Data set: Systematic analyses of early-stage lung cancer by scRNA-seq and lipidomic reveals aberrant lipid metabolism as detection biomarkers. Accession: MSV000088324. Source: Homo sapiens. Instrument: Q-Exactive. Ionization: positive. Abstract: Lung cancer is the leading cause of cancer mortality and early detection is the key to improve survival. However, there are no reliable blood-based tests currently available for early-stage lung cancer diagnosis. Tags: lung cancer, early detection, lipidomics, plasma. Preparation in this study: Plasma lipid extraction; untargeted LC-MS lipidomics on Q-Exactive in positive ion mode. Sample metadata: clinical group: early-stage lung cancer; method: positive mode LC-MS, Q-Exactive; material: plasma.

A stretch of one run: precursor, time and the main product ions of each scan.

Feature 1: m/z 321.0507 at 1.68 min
# less abundant
59.061 183.042 71.050 97.006 229.002 201.053 261.030 196.045
# abundant
195.042 83.050 321.051 165.032 127.016 113.000

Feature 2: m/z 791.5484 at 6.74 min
# low abundance
756.573 86.097 360.252 489.314
# less abundant
342.241 663.523 433.238 415.274 755.571 681.534
# abundant
341.237 359.247 184.074 323.226

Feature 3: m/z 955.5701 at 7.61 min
# low abundance
91.928
# less abundant
267.078
# abundant
955.569 184.074

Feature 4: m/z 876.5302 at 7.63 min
# less abundant
86.097 876.530 125.000
# abundant
184.074

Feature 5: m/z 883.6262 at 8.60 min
# low abundance
461.186
# less abundant
494.354 414.270 91.928 127.112 125.000 301.141 91.934 349.234 327.254
# abundant
413.266 493.351 184.074 86.097

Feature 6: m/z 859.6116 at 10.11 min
# low abundance
564.724 467.812 171.004 125.000 750.795 546.265
# less abundant
414.270 470.330 91.932 301.141 86.097
# abundant
413.267 469.328 184.073

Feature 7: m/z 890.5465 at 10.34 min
# less abundant
86.097 890.546 125.000
# abundant
184.074

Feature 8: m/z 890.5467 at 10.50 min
# low abundance
766.774 91.932 711.572 680.842 441.850 553.716 343.368 272.104 160.154 363.958
# less abundant
890.538 125.000
# abundant
184.074 86.097

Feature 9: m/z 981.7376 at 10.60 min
# less abundant
91.932 522.386 86.098 864.426 797.504 355.284 352.781 385.069 722.454 288.708
# abundant
521.384 483.346 184.074 484.349

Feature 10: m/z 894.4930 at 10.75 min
# low abundance
185.077 769.490 599.639 271.709 263.071 328.234
# less abundant
894.496 86.097 91.930 125.000
# abundant
184.074

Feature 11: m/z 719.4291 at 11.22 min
# low abundance
52.082
# less abundant
91.934 91.928 184.074 162.969 482.378 76.980
# abundant
719.429

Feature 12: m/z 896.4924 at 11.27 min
# low abundance
91.932
# less abundant
86.097 125.000 896.490 185.077
# abundant
184.074
